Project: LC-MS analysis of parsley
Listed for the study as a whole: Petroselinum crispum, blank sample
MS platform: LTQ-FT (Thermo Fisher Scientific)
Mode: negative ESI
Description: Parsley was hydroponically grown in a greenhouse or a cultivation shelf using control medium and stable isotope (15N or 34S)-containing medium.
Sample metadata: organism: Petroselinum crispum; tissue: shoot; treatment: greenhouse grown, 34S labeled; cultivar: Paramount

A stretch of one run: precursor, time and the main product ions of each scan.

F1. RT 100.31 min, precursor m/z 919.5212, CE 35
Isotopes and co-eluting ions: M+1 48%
Mass,Abundance
413.3913,5
414.3298,6
432.3244,4
487.2484,6
488.3397,9
505.3988,9
506.3495,13
756.3930,6
773.5291,23
774.5894,100

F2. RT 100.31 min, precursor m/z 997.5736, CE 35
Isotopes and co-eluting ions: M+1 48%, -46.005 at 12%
Mass,Abundance
591.8109,12
633.4391,7
667.4304,10
668.4099,16
669.2373,6
729.4581,8
738.5917,15
797.2106,5
804.8740,6
879.9960,15
893.9832,26
895.9646,8
963.6213,12
978.9778,8
980.2261,100
980.8450,32
981.6777,38

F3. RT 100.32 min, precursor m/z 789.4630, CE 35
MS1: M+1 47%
Mass,Abundance
227.0070,6
532.5620,7
533.2710,38
537.3134,10
538.5485,22
539.2764,100
540.3248,8

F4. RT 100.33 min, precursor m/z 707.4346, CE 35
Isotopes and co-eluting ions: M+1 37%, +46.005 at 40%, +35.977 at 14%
Mass,Abundance
211.2136,43
253.2152,6
277.2807,100
429.3819,20
443.5153,7
445.4067,9
447.1481,32
513.0430,6
647.7520,4
649.5504,6
653.5483,9
662.6818,7
663.7262,6
688.7603,12
689.5293,18

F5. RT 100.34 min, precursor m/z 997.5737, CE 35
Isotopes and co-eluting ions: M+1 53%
Mass,Abundance
398.4568,22
580.4780,5
606.9469,8
631.1046,9
633.8048,10
652.5044,7
690.7015,20
696.5740,9
837.7711,19
860.4403,12
864.5228,5
954.3809,9
978.1113,5
979.2279,8
980.4341,100
981.7479,61

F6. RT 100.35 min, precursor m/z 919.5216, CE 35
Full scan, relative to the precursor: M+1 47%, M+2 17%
Mass,Abundance
413.4213,4
431.3542,9
432.2194,4
487.3430,7
488.3456,7
505.2937,17
506.3826,14
756.6309,5
773.4330,18
774.4595,100

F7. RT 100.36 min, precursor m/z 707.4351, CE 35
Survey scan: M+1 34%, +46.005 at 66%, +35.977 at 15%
Mass,Abundance
211.1977,54
253.0627,4
277.2538,100
279.3515,33
429.3390,27
443.4654,8
445.3743,6
447.2544,36
471.4043,5
513.0946,11
647.7061,8
648.7899,7
653.3991,7
662.7885,7
688.4308,9
689.5325,27

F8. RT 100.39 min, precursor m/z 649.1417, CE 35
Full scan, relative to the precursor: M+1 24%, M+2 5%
Mass,Abundance
367.3724,7
419.4305,7
428.3103,7
543.6083,7
586.6029,8
587.7054,28
589.4257,11
591.7379,10
592.5618,9
593.3757,7
594.4363,41
595.4223,10
603.6276,32
605.2502,100
613.4405,17
621.6269,10
630.4377,28
631.5991,55

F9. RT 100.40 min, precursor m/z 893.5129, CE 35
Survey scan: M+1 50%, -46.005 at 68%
Mass,Abundance
650.2861,20
653.3462,46
663.5063,17
729.5374,20
746.8148,49
747.6932,99
759.8749,20
787.4938,18
817.4094,30
831.9819,23
841.6700,21
846.2651,18
849.7487,41
853.0056,24
856.4596,55
857.5471,100
875.5856,55
876.2315,51

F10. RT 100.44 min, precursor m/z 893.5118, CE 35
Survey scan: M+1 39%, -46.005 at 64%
Mass,Abundance
343.0189,17
693.5440,16
709.1145,25
728.9213,17
745.7808,19
747.3925,61
786.9373,23
817.4947,33
822.0760,21
831.4116,32
835.7563,29
848.7493,17
854.2598,16
856.6379,25
857.6660,100
873.0345,21
874.5731,53
875.7045,45

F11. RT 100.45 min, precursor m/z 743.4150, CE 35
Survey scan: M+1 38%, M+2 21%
Mass,Abundance
279.3146,15
412.2738,60
413.2515,19
505.3687,41
506.3129,51
507.3831,100
707.2407,46
724.6034,5

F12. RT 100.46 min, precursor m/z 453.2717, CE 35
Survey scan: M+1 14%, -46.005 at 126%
Mass,Abundance
391.4540,20
395.4328,4
407.3148,100
408.2791,4
409.3820,14
435.4337,42

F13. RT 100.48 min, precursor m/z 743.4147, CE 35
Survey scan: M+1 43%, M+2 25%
Mass,Abundance
277.3389,16
279.2679,12
412.3204,67
413.3342,23
447.2791,6
483.3984,4
505.3405,33
506.3157,62
507.3301,100
707.1724,58
724.5082,5
725.5849,5

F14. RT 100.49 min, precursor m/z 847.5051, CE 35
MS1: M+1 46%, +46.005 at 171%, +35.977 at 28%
Mass,Abundance
255.2410,15
361.0880,9
379.2037,69
397.2319,69
415.2281,22
499.2505,6
591.2546,100
609.2452,35
619.7657,7
635.1874,66
653.2545,25
701.6962,6
773.5767,7
785.9244,7
789.6497,6
801.6140,5
828.7098,15
829.6668,17

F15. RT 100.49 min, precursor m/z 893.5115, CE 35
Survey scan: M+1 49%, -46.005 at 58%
Mass,Abundance
489.3535,22
505.4359,34
538.2267,26
588.9350,30
674.0255,34
696.6168,22
724.7553,27
831.1551,26
835.0878,31
836.0384,25
848.5389,31
856.3702,100
857.6555,53
858.7256,49
874.0731,59
874.8726,84
876.0016,29
876.6525,67

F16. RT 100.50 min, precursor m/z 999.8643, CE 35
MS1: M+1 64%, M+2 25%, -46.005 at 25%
Mass,Abundance
375.1068,5
398.2085,4
469.4780,6
563.5511,12
662.7092,5
668.3624,14
669.3144,10
919.6713,6
941.6208,14
981.5872,100
982.4686,88
983.1184,8

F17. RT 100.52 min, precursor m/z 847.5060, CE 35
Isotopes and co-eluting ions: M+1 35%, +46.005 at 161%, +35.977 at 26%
Mass,Abundance
269.2703,5
305.0221,8
379.1742,71
397.2847,69
415.2198,10
499.4609,5
591.2133,100
609.0599,38
635.2687,55
653.2436,19
657.1277,6
701.5282,7
803.3506,17
811.5730,5
829.1644,8
829.8133,8

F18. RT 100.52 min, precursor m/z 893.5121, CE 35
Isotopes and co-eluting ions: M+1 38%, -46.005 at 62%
Mass,Abundance
461.6540,19
546.2567,17
564.1125,17
665.3470,12
747.6160,15
804.4625,16
807.1566,19
831.1087,40
832.0958,15
835.1396,13
835.7792,14
856.5897,23
857.8199,77
858.5899,33
862.7210,25
874.9055,20
876.0908,100
877.0447,34

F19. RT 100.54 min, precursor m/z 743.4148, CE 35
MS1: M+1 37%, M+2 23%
Mass,Abundance
277.2765,10
278.3386,4
279.3197,12
412.2381,18
413.3027,31
414.2937,10
483.3040,6
507.2502,100
508.3774,24
707.3583,35
708.2678,31
725.5992,8

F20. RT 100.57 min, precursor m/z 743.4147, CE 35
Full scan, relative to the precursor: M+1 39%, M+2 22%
Mass,Abundance
277.3419,5
279.2513,10
412.3192,29
413.2835,39
414.3906,8
506.5345,11
507.2927,100
508.4084,20
707.1924,21
708.2895,40
725.4386,8

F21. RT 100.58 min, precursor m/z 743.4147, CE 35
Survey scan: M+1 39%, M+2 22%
Mass,Abundance
279.2933,43
412.2889,8
413.2441,11
414.3340,14
415.3449,17
429.4275,4
483.4462,4
489.2222,5
507.2667,28
508.2781,33
681.0861,100
707.1845,36
708.1957,44
709.2875,14
726.5779,4
727.7772,5

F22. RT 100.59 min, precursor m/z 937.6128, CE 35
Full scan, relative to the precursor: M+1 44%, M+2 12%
Mass,Abundance
625.7252,4
683.5528,100
685.1235,7
685.7596,10
699.6064,7
711.8973,4
921.7408,69
923.1197,5

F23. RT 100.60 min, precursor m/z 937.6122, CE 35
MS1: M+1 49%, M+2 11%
Mass,Abundance
683.5878,100
685.6367,13
699.6176,20
920.2447,5
921.8479,82
922.8599,5
935.6016,7

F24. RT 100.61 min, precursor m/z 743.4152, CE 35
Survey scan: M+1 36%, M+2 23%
Mass,Abundance
255.2080,40
277.2475,6
278.2542,4
279.2254,54
412.3469,9
413.3021,16
414.3102,19
415.3271,16
447.1998,4
483.3494,6
489.3388,8
507.2840,24
508.3241,30
509.4745,7
681.0150,100
707.1226,27
708.1789,51
709.2308,11

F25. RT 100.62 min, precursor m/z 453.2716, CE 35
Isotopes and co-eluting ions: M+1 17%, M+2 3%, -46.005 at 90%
Mass,Abundance
391.4244,7
407.2882,100
409.4925,6
434.8406,7

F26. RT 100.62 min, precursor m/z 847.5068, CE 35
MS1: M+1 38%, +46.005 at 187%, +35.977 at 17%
Mass,Abundance
255.2824,15
379.1489,48
380.1392,38
397.0856,69
398.1162,26
415.3172,13
416.2360,9
591.1417,31
592.2223,100
609.5838,25
610.3500,10
635.4282,22
636.2315,47
653.0613,11
654.2637,15
788.2462,8
802.2691,19
829.8690,30

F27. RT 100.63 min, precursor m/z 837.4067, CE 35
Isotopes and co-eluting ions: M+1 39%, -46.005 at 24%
Mass,Abundance
539.4180,6
739.5146,6
747.0942,5
790.5189,30
791.6191,100
793.5472,9
800.7354,4
801.6811,4
818.7050,23
819.7357,18

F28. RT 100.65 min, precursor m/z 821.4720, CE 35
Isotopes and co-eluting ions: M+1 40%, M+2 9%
Mass,Abundance
677.3972,10
775.3126,100

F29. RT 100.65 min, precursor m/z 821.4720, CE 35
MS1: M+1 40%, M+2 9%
Mass,Abundance
678.3299,10
775.4609,26
776.2961,100
786.6122,12
803.8745,9

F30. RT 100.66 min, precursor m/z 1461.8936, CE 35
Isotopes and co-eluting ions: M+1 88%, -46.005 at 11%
Mass,Abundance
776.7195,66
1006.7269,70
1425.2456,100
